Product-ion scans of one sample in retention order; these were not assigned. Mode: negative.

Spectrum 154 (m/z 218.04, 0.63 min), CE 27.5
* 167.96: 100

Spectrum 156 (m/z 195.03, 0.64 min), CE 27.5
* 75.02: 2
* 98.99: 5
* 128.92: 100
* 158.95: 17
* 177.06: 38

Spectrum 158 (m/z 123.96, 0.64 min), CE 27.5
* 123.99: 100

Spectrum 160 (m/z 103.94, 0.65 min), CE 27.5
* 74.09: 1
* 104.06: 100

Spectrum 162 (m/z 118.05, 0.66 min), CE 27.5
* 61.02: 1
* 72.95: 2
* 73.91: 6
* 89.06: 1
* 98.09: 1
* 118.17: 100

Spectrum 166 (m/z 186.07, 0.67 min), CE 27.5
* 90.99: 18
* 91.89: 22
* 92.95: 19
* 116.09: 13
* 117.03: 15
* 118.12: 23
* 121.99: 13
* 122.95: 11
* 124.09: 46
* 134.97: 12
* 146.09: 23
* 147.02: 48
* 148.06: 39
* 149.16: 13
* 155.04: 8
* 165.84: 47
* 167.02: 100
* 168.07: 45

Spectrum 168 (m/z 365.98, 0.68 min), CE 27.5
* 118.99: 3
* 143.02: 4
* 160.91: 5
* 178.94: 100
* 180.01: 4
* 183.90: 7
* 185.07: 25
* 186.07: 19
* 271.14: 5
* 275.38: 5
* 276.14: 11
* 280.85: 7
* 282.04: 3
* 305.02: 4
* 306.09: 5
* 308.99: 4
* 320.89: 6
* 348.21: 4

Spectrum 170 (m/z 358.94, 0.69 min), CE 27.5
* 171.02: 7
* 178.91: 29
* 220.90: 29
* 239.02: 4
* 242.04: 16
* 268.98: 12
* 273.03: 55
* 273.92: 100
* 274.91: 33
* 288.02: 7
* 289.06: 7
* 289.91: 6
* 296.82: 11
* 310.52: 4
* 314.93: 10
* 329.97: 4
* 341.04: 9
* 343.06: 6

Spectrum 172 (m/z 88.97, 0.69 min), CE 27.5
* 58.94: 9
* 70.99: 13
* 88.97: 100

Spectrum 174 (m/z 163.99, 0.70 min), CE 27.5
* 62.96: 70
* 100.01: 100
* 118.02: 3
* 118.93: 3
* 144.97: 5
* 164.02: 25

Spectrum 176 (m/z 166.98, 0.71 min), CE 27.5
* 123.10: 2
* 123.99: 35
* 124.94: 1
* 166.97: 100

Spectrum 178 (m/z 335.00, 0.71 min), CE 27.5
* 167.13: 100

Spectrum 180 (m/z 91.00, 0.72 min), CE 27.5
* 59.01: 2
* 70.95: 3
* 89.07: 2
* 91.10: 100

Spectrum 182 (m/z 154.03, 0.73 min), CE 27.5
* 93.03: 1
* 107.97: 1
* 109.00: 2
* 110.02: 2
* 118.07: 1
* 135.98: 23
* 136.98: 22
* 153.95: 100

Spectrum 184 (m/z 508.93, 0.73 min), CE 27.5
* 167.04: 100

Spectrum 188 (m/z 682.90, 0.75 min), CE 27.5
* 221.06: 6
* 281.08: 4
* 323.02: 3
* 340.91: 100
* 502.97: 6
* 604.72: 3
* 622.87: 14

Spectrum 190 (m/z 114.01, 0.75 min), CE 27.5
* 114.11: 100

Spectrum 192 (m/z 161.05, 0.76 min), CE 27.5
* 58.99: 4
* 72.97: 16
* 83.02: 35
* 86.92: 7
* 88.85: 2
* 96.97: 3
* 101.01: 100
* 112.84: 10
* 115.03: 4
* 116.86: 9
* 131.00: 3
* 132.92: 10
* 142.17: 3
* 143.01: 9

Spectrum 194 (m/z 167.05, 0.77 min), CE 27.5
* 80.99: 1
* 102.01: 3
* 106.93: 10
* 122.84: 1
* 123.90: 39
* 124.99: 2
* 166.98: 100

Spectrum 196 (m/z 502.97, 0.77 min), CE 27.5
* 161.00: 2
* 179.04: 12
* 221.07: 17
* 262.84: 16
* 280.88: 31
* 401.00: 3
* 425.04: 100
* 442.97: 3
* 466.92: 4
* 484.26: 6
* 485.04: 59

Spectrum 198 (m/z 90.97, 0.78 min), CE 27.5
* 59.03: 3
* 71.04: 4
* 88.95: 2
* 91.00: 100

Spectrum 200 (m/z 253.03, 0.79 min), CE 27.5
* 87.09: 6
* 89.00: 27
* 90.92: 9
* 100.94: 38
* 112.95: 26
* 118.98: 32
* 125.12: 4
* 130.89: 13
* 143.02: 40
* 148.91: 6
* 151.00: 13
* 161.04: 44
* 179.02: 100
* 234.01: 5

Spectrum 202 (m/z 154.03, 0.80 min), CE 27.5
* 92.97: 2
* 108.11: 1
* 109.01: 3
* 110.08: 3
* 118.01: 1
* 135.96: 27
* 136.89: 31
* 153.99: 100

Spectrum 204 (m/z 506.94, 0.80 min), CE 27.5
* 253.02: 100

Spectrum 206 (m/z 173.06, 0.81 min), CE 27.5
* 112.99: 2
* 129.02: 2
* 131.10: 100
* 154.99: 7
* 173.02: 34

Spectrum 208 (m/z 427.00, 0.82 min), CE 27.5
* 130.98: 7
* 172.99: 100

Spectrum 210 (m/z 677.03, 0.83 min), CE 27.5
* 221.11: 5
* 280.95: 5
* 323.04: 4
* 340.95: 45
* 383.19: 3
* 424.94: 23
* 443.04: 3
* 484.91: 5
* 503.02: 100

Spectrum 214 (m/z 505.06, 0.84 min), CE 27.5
* 160.95: 8
* 162.08: 3
* 178.88: 33
* 180.02: 13
* 221.11: 7
* 222.06: 7
* 250.77: 3
* 251.83: 3
* 280.98: 5
* 281.91: 6
* 323.10: 12
* 324.08: 28
* 340.96: 61
* 341.96: 100
* 343.12: 7
* 425.73: 41
* 443.94: 3
* 485.88: 10

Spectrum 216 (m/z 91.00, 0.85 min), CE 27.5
* 58.97: 6
* 71.05: 8
* 88.97: 4
* 90.92: 100

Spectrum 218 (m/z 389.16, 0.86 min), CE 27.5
* 164.90: 51
* 285.06: 34
* 327.93: 16
* 372.01: 100

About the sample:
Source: Rattus norvegicus
Instrument: Thermo Q Exactive Orbitrap
Material: brain tissue
Method: negative mode, reversed phase C18-PFP
This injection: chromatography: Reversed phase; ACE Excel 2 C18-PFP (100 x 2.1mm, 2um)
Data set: Cocaine administration and withdrawal
